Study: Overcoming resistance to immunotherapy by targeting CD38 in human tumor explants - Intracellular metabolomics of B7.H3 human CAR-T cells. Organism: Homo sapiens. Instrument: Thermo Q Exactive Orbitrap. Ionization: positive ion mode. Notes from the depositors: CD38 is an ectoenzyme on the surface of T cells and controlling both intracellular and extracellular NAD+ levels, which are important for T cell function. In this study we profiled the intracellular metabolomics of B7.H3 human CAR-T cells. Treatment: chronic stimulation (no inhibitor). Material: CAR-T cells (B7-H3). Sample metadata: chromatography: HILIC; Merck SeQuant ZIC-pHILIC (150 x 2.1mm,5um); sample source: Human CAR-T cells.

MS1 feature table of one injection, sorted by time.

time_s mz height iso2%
629 451.008 2.9e5 -
630 210.061 1.8e6 -
630 191.067 1.1e6 -
630 329.062 9.2e5 -
630 285.072 8.2e5 -
630 173.056 4.7e5 -
630 296.098 4.7e5 -
630 174.040 4.5e5 -
630 332.046 3.5e5 -
630 264.072 3.2e5 -
630 213.048 2.9e5 -
630 218.077 2.8e5 -
630 255.109 2.7e5 -
632 192.051 1.3e6 -
632 236.077 4.4e5 -
632 137.071 3.8e5 -
632 360.102 2.8e5 -
632 155.045 2.7e5 -
633 338.120 1.9e6 -
633 263.088 7.5e5 -
633 233.027 6.6e5 -
633 216.098 6.6e5 -
633 428.085 6.4e5 -
633 292.114 5.1e5 -
633 271.104 3.4e5 -
633 206.066 2.5e5 -
634 172.108 2.1e6 -
634 228.098 1.8e6 -
634 278.087 6.2e5 -
634 172.116 5.2e5 -
634 235.093 4.1e5 -
634 282.072 3.1e5 -
635 251.041 1.5e6 -
635 212.104 3.6e5 -
635 287.001 3.0e5 -
635 250.045 2.7e5 -
635 218.066 2.5e5 -
636 271.028 1.8e6 -
636 263.013 1.0e6 -
636 248.042 9.9e5 -
636 337.088 6.5e5 -
636 291.083 6.4e5 -
636 164.056 3.6e5 -
636 268.103 3.1e5 -
636 189.124 2.4e5 -
636 272.088 2.4e5 -
637 142.027 1.3e6 -
638 127.050 1.0e6 -
638 164.009 4.0e5 -
638 171.040 3.9e5 -
638 244.045 2.6e5 -
640 143.082 3.2e5 -
641 338.077 4.1e5 -
641 190.083 2.7e5 -
641 221.077 2.4e5 -
642 314.109 2.0e6 5
642 201.051 4.0e5 -
645 198.088 3.5e5 -
645 284.136 3.1e5 -
647 145.061 7.3e5 -
647 146.045 6.2e5 -
647 161.056 3.3e5 -
647 230.134 2.9e5 -
647 830.424 2.7e5 -
647 195.041 2.4e5 -
649 335.074 7.4e5 -
649 142.948 4.0e5 -
650 273.072 4.7e5 -
650 171.149 3.0e5 -
651 230.027 3.7e5 -
651 766.547 3.5e5 -
652 339.104 1.7e6 -
652 203.053 8.6e5 -
652 236.124 6.8e5 -
652 184.049 3.8e5 -
654 369.054 1.5e6 -
654 364.099 7.9e5 -
654 293.098 7.6e5 -
654 319.077 4.3e5 -
654 567.971 4.0e5 -
654 346.088 2.8e5 -
655 618.200 9.1e5 -
655 710.037 4.5e5 -
655 766.855 4.2e5 -
655 430.110 3.8e5 -
655 289.067 3.3e5 -
655 627.950 3.2e5 -
656 529.988 1.2e6 -
656 766.778 4.2e5 -
656 830.510 3.9e5 -
656 448.121 2.7e5 -
656 447.137 2.6e5 -
657 529.972 2.3e6 20
657 571.000 1.6e6 19
657 617.699 5.8e5 -
657 560.926 4.2e5 -
657 711.937 4.1e5 -
657 551.955 2.8e5 -
658 447.068 5.6e5 -
658 706.514 3.6e5 -
661 318.093 9.6e5 -
661 706.227 6.8e5 -
661 428.037 5.8e5 -
661 766.932 4.1e5 -
661 618.450 3.5e5 -
661 324.059 2.9e5 -
661 376.136 2.8e5 -
661 823.597 2.8e5 -
661 380.112 2.3e5 -
662 348.070 1.4e6 -
662 617.949 1.2e6 -
662 618.075 1.2e6 -
662 706.084 8.0e5 -
662 705.941 6.9e5 -
662 706.370 6.5e5 -
662 705.797 3.0e5 -
662 601.953 3.0e5 -
663 617.824 9.6e5 -
663 441.146 5.4e5 -
663 711.866 2.8e5 -
663 830.926 2.7e5 -
663 767.086 2.4e5 -
663 823.763 2.3e5 -
664 295.114 4.2e5 -
664 202.119 3.6e5 -
665 288.083 9.3e5 -
665 319.161 4.1e5 -
665 712.152 4.0e5 -
666 340.088 2.0e6 7
666 261.072 1.3e6 -
666 766.624 4.6e5 -
668 282.082 3.0e5 -
669 231.061 1.2e6 -
669 130.098 5.0e5 -
669 766.855 4.5e5 -
669 229.046 4.4e5 -
669 228.051 3.9e5 -
669 175.119 2.8e5 -
670 112.087 8.2e5 -
670 240.142 3.3e5 -
671 274.056 1.9e6 -
671 206.114 1.6e6 -
671 405.010 1.3e6 -
671 584.090 7.2e5 -
671 314.108 5.5e5 -
671 706.657 3.2e5 -
671 200.056 2.9e5 -
671 226.180 2.8e5 -
671 193.134 2.6e5 -
671 482.108 2.5e5 -
671 712.294 2.4e5 -
672 210.061 1.7e6 -
672 365.083 1.7e6 -
672 481.125 1.4e6 -
672 181.009 1.3e6 -
672 231.011 9.2e5 -
672 422.037 6.6e5 -
672 482.998 6.4e5 -
672 589.046 4.0e5 -
672 268.967 3.5e5 -
672 484.129 3.2e5 -
672 469.002 2.9e5 -
672 294.082 2.6e5 -
672 767.008 2.6e5 -
672 212.085 2.5e5 -
673 252.993 2.1e6 -
673 175.144 6.7e5 -
673 369.101 6.4e5 -
673 291.083 6.1e5 -
673 321.093 4.7e5 -
673 830.675 2.6e5 -
673 330.030 2.5e5 -
675 366.097 9.3e5 -
675 362.070 4.6e5 -
675 712.009 4.3e5 -
676 291.130 6.2e5 -
676 317.062 5.5e5 -
676 387.065 2.6e5 -
679 207.062 7.1e5 -
679 364.066 3.4e5 -
680 233.125 7.0e5 -
680 292.114 5.7e5 -
680 335.072 5.2e5 -
680 356.967 2.8e5 -
683 258.061 1.2e6 -
683 438.118 3.0e5 -
686 766.701 3.3e5 -
687 434.107 8.7e5 -
687 431.103 6.5e5 -
687 427.096 6.2e5 -
687 247.056 5.4e5 -
687 276.119 4.7e5 -
687 274.975 2.8e5 -
687 283.019 2.6e5 -
689 621.946 2.5e5 -
691 242.642 1.5e6 -
691 277.103 1.0e6 -
691 621.695 8.6e5 -
692 621.445 2.0e6 -
692 370.074 2.4e5 -
